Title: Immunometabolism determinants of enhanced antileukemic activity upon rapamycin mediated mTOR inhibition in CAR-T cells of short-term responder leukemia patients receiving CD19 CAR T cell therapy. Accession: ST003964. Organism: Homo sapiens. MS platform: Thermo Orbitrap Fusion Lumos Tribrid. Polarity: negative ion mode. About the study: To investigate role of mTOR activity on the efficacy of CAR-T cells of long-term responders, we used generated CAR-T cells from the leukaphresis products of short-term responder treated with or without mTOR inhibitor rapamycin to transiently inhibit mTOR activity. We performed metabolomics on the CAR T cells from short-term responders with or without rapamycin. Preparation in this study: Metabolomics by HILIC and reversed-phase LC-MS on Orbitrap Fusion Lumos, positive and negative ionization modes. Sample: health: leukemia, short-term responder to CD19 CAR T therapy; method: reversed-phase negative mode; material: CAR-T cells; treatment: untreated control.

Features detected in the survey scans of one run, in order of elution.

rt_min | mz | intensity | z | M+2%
0.06 | 250.8584 | 7.7e4 | - | -
0.07 | 486.7858 | 6.8e5 | 1 | 19
0.07 | 145.9418 | 5.3e5 | 1 | 57
0.07 | 586.6914 | 5.1e5 | 1 | 23
0.07 | 292.8691 | 4.9e5 | - | -
0.07 | 558.7158 | 4.8e5 | 1 | 23
0.07 | 768.6374 | 3.7e5 | 1 | 32
0.07 | 671.6488 | 3.4e5 | - | -
0.07 | 280.8687 | 3.4e5 | - | -
0.07 | 188.9131 | 3.3e5 | - | -
0.07 | 670.6582 | 3.1e5 | - | -
0.07 | 103.9202 | 3.1e5 | - | -
0.07 | 187.9420 | 2.9e5 | - | -
0.07 | 918.5101 | 2.5e5 | 1 | 45
0.07 | 479.7970 | 2.4e5 | - | -
0.07 | 567.7270 | 2.3e5 | - | -
0.07 | 620.7119 | 2.3e5 | - | -
0.07 | 704.6470 | 2.2e5 | 1 | 32
0.07 | 194.9052 | 2.2e5 | - | -
0.07 | 105.9359 | 2.2e5 | - | -
0.07 | 550.7282 | 2.2e5 | - | -
0.07 | 338.8402 | 2.1e5 | - | -
0.07 | 484.7711 | 2.0e5 | - | -
0.07 | 100.9535 | 1.9e5 | - | -
0.07 | 376.8512 | 1.9e5 | - | -
0.07 | 817.5777 | 1.9e5 | 1 | 41
0.07 | 454.7896 | 1.8e5 | - | -
0.07 | 551.7265 | 1.8e5 | - | -
0.07 | 333.8672 | 1.7e5 | - | -
0.07 | 384.8459 | 1.6e5 | - | -
0.07 | 485.7691 | 1.6e5 | - | -
0.07 | 621.7109 | 1.6e5 | - | -
0.07 | 478.7987 | 1.5e5 | - | -
0.07 | 385.8447 | 1.4e5 | - | -
0.07 | 978.4774 | 1.3e5 | 1 | -
0.07 | 150.9157 | 1.2e5 | - | -
0.07 | 708.6568 | 1.2e5 | 1 | -
0.07 | 584.6957 | 1.2e5 | - | -
0.07 | 353.8491 | 1.2e5 | - | -
0.07 | 212.9159 | 1.2e5 | - | -
0.07 | 294.8694 | 1.1e5 | - | -
0.07 | 260.8629 | 1.1e5 | - | -
0.07 | 237.8977 | 1.0e5 | - | -
0.07 | 333.8590 | 1.0e5 | - | -
0.07 | 916.5140 | 1.0e5 | 1 | -
0.07 | 766.6415 | 1.0e5 | - | -
0.07 | 101.9519 | 9.6e4 | - | -
0.07 | 412.7852 | 9.1e4 | - | -
0.07 | 767.6404 | 8.7e4 | - | -
0.07 | 238.9156 | 8.7e4 | - | -
0.07 | 312.8410 | 8.5e4 | - | -
0.07 | 611.6630 | 8.4e4 | - | -
0.07 | 442.7498 | 8.4e4 | - | -
0.07 | 757.5927 | 7.8e4 | - | -
0.07 | 612.7483 | 7.6e4 | - | -
0.08 | 416.7970 | 3.1e5 | 1 | -
0.08 | 196.8943 | 2.5e5 | - | -
0.08 | 474.7811 | 2.4e5 | - | -
0.08 | 232.9027 | 2.0e5 | - | -
0.08 | 475.7801 | 1.5e5 | - | -
0.08 | 562.7268 | 1.5e5 | - | -
0.08 | 143.9391 | 9.1e4 | - | -
0.08 | 160.9180 | 8.9e4 | - | -
0.08 | 348.8950 | 8.0e4 | - | -
0.08 | 201.9324 | 7.7e4 | - | -
0.09 | 187.9290 | 1.8e5 | - | -
0.09 | 618.7646 | 1.6e5 | - | -
0.09 | 654.6786 | 1.1e5 | 1 | -
0.09 | 690.6200 | 8.9e4 | - | -
0.09 | 417.8547 | 7.9e4 | - | -
0.10 | 349.8670 | 4.1e5 | 1 | -
0.10 | 344.8665 | 3.7e5 | - | -
0.10 | 472.7607 | 3.2e5 | - | -
0.10 | 106.9437 | 1.9e5 | - | -
0.10 | 466.8166 | 1.9e5 | - | -
0.10 | 298.8352 | 1.9e5 | - | -
0.10 | 207.9188 | 1.5e5 | - | -
0.10 | 402.8513 | 8.6e4 | - | -
0.11 | 404.8465 | 6.1e5 | 1 | -
0.11 | 544.6906 | 1.7e5 | - | -
0.11 | 398.7602 | 9.7e4 | - | -
0.12 | 324.8349 | 1.6e5 | - | -
0.12 | 546.6892 | 8.2e4 | - | -
0.12 | 470.7652 | 7.7e4 | - | -
0.13 | 472.8338 | 1.7e5 | - | -
0.13 | 474.7598 | 1.5e5 | - | -
0.14 | 258.9158 | 5.5e5 | - | -
0.14 | 320.8866 | 2.1e5 | - | -
0.15 | 194.9243 | 2.1e5 | - | -
0.15 | 325.8334 | 1.4e5 | - | -
0.15 | 362.7838 | 1.2e5 | - | -
0.15 | 654.6451 | 9.6e4 | 1 | 46
0.16 | 599.7173 | 6.7e5 | 1 | -
0.16 | 138.9069 | 1.7e5 | - | -
0.16 | 656.7152 | 1.4e5 | 1 | -
0.16 | 406.8471 | 1.2e5 | - | -
0.16 | 436.7845 | 8.7e4 | - | -
0.16 | 603.7145 | 7.8e4 | - | -
0.16 | 566.7212 | 7.6e4 | - | -
0.17 | 136.9098 | 4.9e5 | - | -
0.17 | 597.7219 | 1.7e5 | 1 | -
0.17 | 304.9091 | 1.0e5 | - | -
0.18 | 192.9287 | 4.7e5 | - | -
0.18 | 451.7913 | 2.3e5 | - | -
0.18 | 148.9188 | 1.6e5 | - | -
0.18 | 420.7896 | 1.6e5 | - | -
0.19 | 466.7945 | 2.8e5 | - | -
0.19 | 667.7048 | 2.1e5 | 1 | -
0.19 | 494.7899 | 2.0e5 | 1 | -
0.19 | 443.7579 | 1.2e5 | - | -
0.19 | 519.7782 | 9.8e4 | - | -
0.20 | 601.7178 | 2.2e5 | - | -
0.20 | 582.7145 | 1.0e5 | 1 | -
0.20 | 457.7631 | 8.1e4 | - | -
0.22 | 182.8967 | 2.9e5 | - | -
0.24 | 521.7737 | 5.0e5 | 1 | -
0.24 | 290.8538 | 4.6e5 | 1 | -
0.24 | 146.9236 | 4.0e5 | - | -
0.24 | 570.7140 | 1.3e5 | - | -
0.24 | 126.8810 | 1.0e5 | - | -
0.25 | 297.8273 | 2.3e5 | - | -
0.25 | 385.8332 | 1.8e5 | - | -
0.25 | 452.7902 | 1.4e5 | - | -
0.25 | 716.6447 | 9.2e4 | - | -
0.26 | 172.8679 | 9.5e4 | - | -
0.28 | 132.8679 | 6.2e5 | - | -
0.28 | 134.8654 | 5.4e5 | - | -
0.28 | 305.8609 | 4.4e5 | - | -
0.28 | 136.8629 | 1.8e5 | - | -
0.28 | 263.8660 | 1.4e5 | - | -
0.28 | 461.7943 | 1.0e5 | - | -
0.28 | 144.9919 | 9.1e4 | - | -
0.28 | 187.8889 | 8.1e4 | - | -
0.28 | 299.8253 | 7.7e4 | - | -
0.29 | 375.8434 | 4.2e5 | - | -
0.29 | 455.7871 | 3.3e5 | - | -
0.29 | 496.7887 | 2.3e5 | - | -
0.29 | 170.8709 | 1.5e5 | - | -
0.29 | 644.7150 | 1.4e5 | - | -
0.29 | 190.8886 | 1.3e5 | - | -
0.29 | 511.7920 | 1.3e5 | - | -
0.29 | 457.7836 | 1.1e5 | - | -
0.29 | 326.9034 | 9.8e4 | - | -
0.30 | 357.8383 | 9.4e4 | - | -
0.31 | 294.8307 | 1.2e5 | - | -
0.32 | 188.8878 | 9.0e4 | - | -
0.34 | 523.7743 | 1.2e5 | - | -
0.34 | 246.8638 | 1.1e5 | - | -
0.34 | 379.7863 | 7.7e4 | - | -
0.35 | 162.8935 | 1.4e5 | - | -
0.35 | 358.8410 | 8.9e4 | - | -
0.36 | 178.9778 | 1.6e5 | - | -
0.36 | 434.1430 | 1.3e5 | 1 | -
0.36 | 465.7873 | 8.7e4 | - | -
0.37 | 660.7095 | 1.5e5 | - | -
0.37 | 229.8743 | 1.4e5 | - | -
0.37 | 467.7861 | 1.1e5 | - | -
0.37 | 441.7865 | 9.7e4 | - | -
0.37 | 492.7711 | 9.6e4 | - | -
0.38 | 306.8593 | 2.0e5 | - | -
0.38 | 615.7118 | 1.4e5 | - | -
0.38 | 497.7879 | 1.0e5 | - | -
0.38 | 156.8949 | 9.1e4 | - | -
0.39 | 180.9735 | 3.0e5 | - | -
0.39 | 566.7714 | 1.4e5 | - | -
0.39 | 160.8928 | 1.2e5 | - | -
0.39 | 159.8939 | 1.0e5 | - | -
0.39 | 395.7807 | 8.7e4 | - | -
0.42 | 469.7811 | 5.3e5 | 1 | -
0.43 | 348.8596 | 1.6e5 | - | -
0.43 | 308.8573 | 1.1e5 | - | -
0.44 | 274.8587 | 1.5e5 | - | -
0.45 | 407.7815 | 3.2e5 | - | -
0.47 | 135.9020 | 4.0e5 | - | -
0.47 | 197.9024 | 3.9e5 | - | -
0.47 | 206.9727 | 1.9e5 | - | -
0.47 | 199.8991 | 1.6e5 | - | -
0.47 | 137.8991 | 1.4e5 | - | -
0.47 | 223.9019 | 1.3e5 | - | -
0.47 | 424.1144 | 1.1e5 | - | -
0.49 | 241.8920 | 1.0e5 | - | -
0.51 | 500.7843 | 3.5e5 | - | -
0.51 | 475.7687 | 1.0e5 | - | -
0.52 | 215.8684 | 7.4e5 | - | -
0.52 | 217.8655 | 4.0e5 | - | -
0.52 | 118.9268 | 2.7e5 | - | -
0.52 | 205.9358 | 2.5e5 | - | -
0.52 | 342.8249 | 2.0e5 | - | -
0.52 | 125.8732 | 1.7e5 | - | -
0.52 | 257.8565 | 1.1e5 | - | -
0.52 | 121.0444 | 1.0e5 | - | -
0.52 | 127.8703 | 9.8e4 | - | -
0.52 | 157.8631 | 9.5e4 | - | -
0.53 | 217.8607 | 8.6e4 | - | -
0.55 | 209.9268 | 3.1e5 | - | -
0.55 | 174.8639 | 1.2e5 | - | -
0.55 | 172.9372 | 9.3e4 | - | -
0.57 | 163.9414 | 1.4e5 | - | -
0.57 | 247.9624 | 8.4e4 | - | -
0.59 | 143.9356 | 1.5e5 | - | -
0.59 | 502.7801 | 1.2e5 | - | -
0.60 | 252.9162 | 9.0e4 | - | -
0.61 | 116.9323 | 8.3e4 | - | -
0.62 | 378.7784 | 4.2e5 | - | -
0.62 | 278.8531 | 1.4e5 | - | -
0.62 | 251.8222 | 9.6e4 | - | -
0.63 | 237.9302 | 2.2e5 | - | -
0.63 | 275.8796 | 8.7e4 | - | -
0.65 | 196.9411 | 1.2e5 | - | -
0.66 | 101.9412 | 3.9e5 | - | -
0.66 | 118.9268 | 2.9e5 | - | -
0.66 | 418.8460 | 7.8e4 | - | -
0.70 | 236.9286 | 5.8e5 | - | -
0.70 | 356.8305 | 3.5e5 | - | -
0.70 | 257.9135 | 2.7e5 | - | -
0.70 | 163.8975 | 2.2e5 | - | -
0.70 | 311.8519 | 2.1e5 | - | -
0.70 | 119.9075 | 1.8e5 | - | -
0.70 | 174.9263 | 1.3e5 | - | -
0.70 | 377.8439 | 1.3e5 | - | -
0.70 | 130.9365 | 1.2e5 | - | -
0.70 | 218.8535 | 1.1e5 | - | -
0.70 | 147.9469 | 1.1e5 | - | -
0.70 | 102.9335 | 1.0e5 | - | -
0.70 | 463.7682 | 7.6e4 | - | -
0.71 | 309.8566 | 5.7e5 | - | -
0.71 | 285.9084 | 4.9e5 | - | -
0.71 | 216.8536 | 2.9e5 | - | -
0.71 | 179.9363 | 1.7e5 | - | -
0.71 | 145.9239 | 1.4e5 | - | -
0.71 | 208.9344 | 1.0e5 | - | -
0.71 | 235.9119 | 1.0e5 | - | -
0.71 | 235.9149 | 9.9e4 | - | -
0.71 | 199.9363 | 7.7e4 | - | -
0.72 | 118.9327 | 9.5e4 | - | -
0.73 | 537.7685 | 1.1e5 | - | -
0.73 | 568.7713 | 7.9e4 | - | -
0.74 | 315.8639 | 2.2e5 | - | -
0.75 | 200.9332 | 9.6e4 | - | -
0.76 | 350.8584 | 3.3e5 | - | -
0.76 | 376.7834 | 9.0e4 | - | -
0.78 | 114.9342 | 4.9e5 | - | -
0.78 | 311.8335 | 1.8e5 | - | -
0.78 | 224.8613 | 1.1e5 | - | -
0.78 | 287.7758 | 9.2e4 | - | -
0.80 | 114.9517 | 7.8e4 | - | -
0.81 | 424.8182 | 1.3e5 | - | -
0.81 | 324.8588 | 1.3e5 | - | -
0.81 | 208.9343 | 1.0e5 | - | -
0.82 | 259.8559 | 1.7e5 | - | -
0.82 | 446.7660 | 1.6e5 | - | -
0.82 | 116.9333 | 7.6e4 | - | -
0.83 | 205.8397 | 1.7e5 | - | -
0.83 | 207.8368 | 1.7e5 | - | -
0.83 | 197.9402 | 1.1e5 | - | -
0.83 | 173.8713 | 1.0e5 | - | -
0.84 | 118.9268 | 2.9e5 | - | -
0.84 | 170.9415 | 1.6e5 | - | -
0.84 | 165.8945 | 7.6e4 | - | -
0.89 | 100.9336 | 7.4e5 | - | -
0.90 | 132.9235 | 4.9e5 | - | -
0.90 | 134.8947 | 2.7e5 | - | -
0.90 | 151.0708 | 2.3e5 | - | -
0.90 | 423.8368 | 1.7e5 | 1 | 42
0.90 | 101.9338 | 9.1e4 | - | -
0.90 | 208.9345 | 8.9e4 | - | -
0.90 | 583.7617 | 8.3e4 | 1 | -
0.90 | 429.8443 | 7.7e4 | - | -
0.91 | 230.9090 | 5.5e5 | 1 | 12
0.91 | 304.9089 | 4.2e5 | 1 | 82
0.91 | 148.9498 | 2.1e5 | - | -
0.91 | 375.8312 | 1.6e5 | 1 | 17
0.91 | 347.8364 | 1.5e5 | 1 | 24
0.91 | 421.8380 | 1.4e5 | 1 | -
0.91 | 246.9596 | 1.3e5 | - | -
0.91 | 273.9107 | 1.3e5 | - | -
0.91 | 349.9065 | 8.7e4 | - | -
0.91 | 580.8143 | 8.5e4 | 1 | -
0.91 | 136.8917 | 8.3e4 | - | -
0.91 | 492.7583 | 8.1e4 | 1 | -
0.92 | 466.8339 | 6.0e5 | 1 | 15
0.92 | 389.8864 | 4.1e5 | 1 | 27
0.92 | 353.8834 | 1.7e5 | 1 | 17
0.92 | 308.9052 | 1.5e5 | 1 | 24
0.92 | 312.9168 | 1.5e5 | 1 | 20
0.92 | 265.8771 | 1.1e5 | - | -
0.92 | 184.9034 | 1.0e5 | 1 | -
0.92 | 420.8893 | 9.9e4 | - | -
0.92 | 503.8669 | 8.6e4 | 1 | 46
0.92 | 470.8108 | 8.5e4 | - | -
0.92 | 321.9116 | 8.2e4 | - | -
0.92 | 388.9372 | 7.7e4 | - | -
0.92 | 387.9405 | 7.6e4 | - | -
0.93 | 174.9561 | 4.3e5 | - | -
0.93 | 534.8212 | 1.9e5 | - | -
0.93 | 288.9365 | 1.6e5 | - | -
0.93 | 150.9470 | 1.1e5 | - | -
0.93 | 262.9300 | 9.3e4 | - | -
0.93 | 102.9887 | 8.6e4 | - | -
0.94 | 343.8935 | 5.8e5 | 1 | 18
0.94 | 457.8741 | 2.1e5 | 1 | 31
0.94 | 491.8238 | 8.4e4 | - | -
0.94 | 489.8252 | 7.7e4 | - | -
0.95 | 420.8412 | 6.1e5 | - | -
0.95 | 303.9135 | 4.7e5 | - | -
0.95 | 411.8813 | 4.4e5 | - | -
0.95 | 408.9340 | 3.7e5 | - | -
0.95 | 329.8385 | 3.1e5 | - | -
0.95 | 340.9464 | 2.0e5 | 1 | 29
0.95 | 320.8784 | 2.0e5 | - | -
0.95 | 485.8815 | 1.7e5 | - | -
0.95 | 602.8092 | 1.6e5 | - | -
0.95 | 298.8964 | 1.5e5 | - | -
0.95 | 514.7533 | 1.3e5 | - | -
0.95 | 525.8612 | 1.2e5 | - | -
0.95 | 375.8778 | 1.2e5 | - | -
0.95 | 256.8463 | 1.2e5 | - | -
0.95 | 252.8909 | 9.8e4 | - | -
0.95 | 216.9371 | 9.0e4 | - | -
0.95 | 445.8316 | 9.0e4 | - | -
0.95 | 442.8836 | 8.3e4 | - | -
0.95 | 410.8124 | 8.2e4 | - | -
0.95 | 116.9219 | 8.1e4 | - | -
0.96 | 488.8286 | 4.3e5 | - | -
0.96 | 624.8038 | 3.6e5 | - | -
0.96 | 556.8158 | 3.5e5 | - | -
0.96 | 328.9039 | 3.1e5 | - | -
0.96 | 479.8684 | 2.9e5 | - | -
0.96 | 612.8962 | 2.3e5 | - | -
0.96 | 258.9157 | 2.3e5 | - | -
0.96 | 397.8258 | 2.1e5 | - | -
0.96 | 260.9163 | 1.4e5 | - | -
0.96 | 242.9435 | 1.2e5 | - | -
0.96 | 275.9186 | 9.6e4 | - | -
0.97 | 501.8631 | 6.0e5 | - | -
0.97 | 396.8914 | 5.7e5 | - | -
0.97 | 184.9160 | 5.6e5 | - | -
0.97 | 433.8757 | 4.3e5 | - | -
0.97 | 274.8852 | 3.6e5 | - | -
0.97 | 326.9035 | 3.5e5 | - | -
0.97 | 320.8909 | 2.9e5 | - | -
0.97 | 464.8789 | 2.8e5 | - | -
0.97 | 312.9430 | 2.2e5 | - | -
0.97 | 334.9114 | 2.1e5 | - | -
0.97 | 297.9008 | 1.8e5 | - | -
0.97 | 252.9034 | 1.5e5 | - | -
0.97 | 437.8935 | 1.4e5 | - | -
0.97 | 330.8994 | 1.2e5 | - | -
0.97 | 102.9568 | 1.2e5 | - | -
0.97 | 369.9056 | 1.1e5 | - | -
0.97 | 367.9065 | 8.3e4 | - | -
0.98 | 410.8607 | 6.9e5 | - | -
0.98 | 342.8729 | 6.8e5 | - | -
0.98 | 478.8480 | 6.8e5 | - | -
0.98 | 711.8374 | 6.7e5 | - | -
0.98 | 770.8654 | 6.4e5 | - | -
0.98 | 200.9653 | 6.2e5 | - | -
0.98 | 546.8354 | 6.0e5 | - | -
0.98 | 614.8234 | 5.2e5 | - | -
0.98 | 779.8239 | 5.0e5 | - | -
0.98 | 838.8528 | 4.3e5 | - | -
0.98 | 569.8502 | 3.6e5 | - | -
0.98 | 446.9037 | 3.5e5 | - | -
0.98 | 598.8538 | 3.4e5 | - | -
0.98 | 462.8786 | 3.4e5 | - | -
0.98 | 442.8944 | 3.2e5 | - | -
0.98 | 906.8399 | 3.1e5 | - | -
0.98 | 650.8667 | 3.0e5 | - | -
0.98 | 637.8383 | 3.0e5 | - | -
0.98 | 666.8412 | 3.0e5 | - | -
0.98 | 532.8663 | 2.9e5 | - | -
0.98 | 750.7983 | 2.8e5 | - | -
0.98 | 514.8915 | 2.6e5 | - | -
0.98 | 530.8658 | 2.6e5 | - | -
0.98 | 600.8540 | 2.6e5 | - | -
0.98 | 238.9317 | 2.4e5 | - | -
0.98 | 668.8420 | 2.4e5 | - | -
0.98 | 734.8281 | 2.4e5 | - | -
0.98 | 398.8869 | 2.2e5 | - | -
0.98 | 378.9169 | 1.8e5 | - | -
0.98 | 424.9208 | 1.7e5 | - | -
0.98 | 110.9700 | 1.5e5 | - | -
0.99 | 713.8757 | 5.0e5 | - | -
0.99 | 820.3373 | 4.7e5 | - | -
0.99 | 747.8693 | 4.7e5 | 1 | -
0.99 | 815.8567 | 4.5e5 | - | -
0.99 | 781.8633 | 4.4e5 | - | -
0.99 | 786.3434 | 4.2e5 | 2 | -
0.99 | 752.3495 | 4.1e5 | - | -
0.99 | 849.8501 | 4.0e5 | - | -
0.99 | 847.8105 | 3.6e5 | - | -
0.99 | 682.8109 | 3.5e5 | - | -
0.99 | 718.3560 | 3.3e5 | 2 | -
0.99 | 755.8566 | 3.3e5 | - | -
0.99 | 954.7600 | 3.3e5 | - | -
0.99 | 737.8357 | 3.3e5 | - | -
0.99 | 888.3240 | 3.2e5 | - | -
0.99 | 886.7734 | 3.1e5 | - | -
0.99 | 582.8789 | 3.1e5 | - | -
0.99 | 679.8822 | 3.1e5 | 1 | -
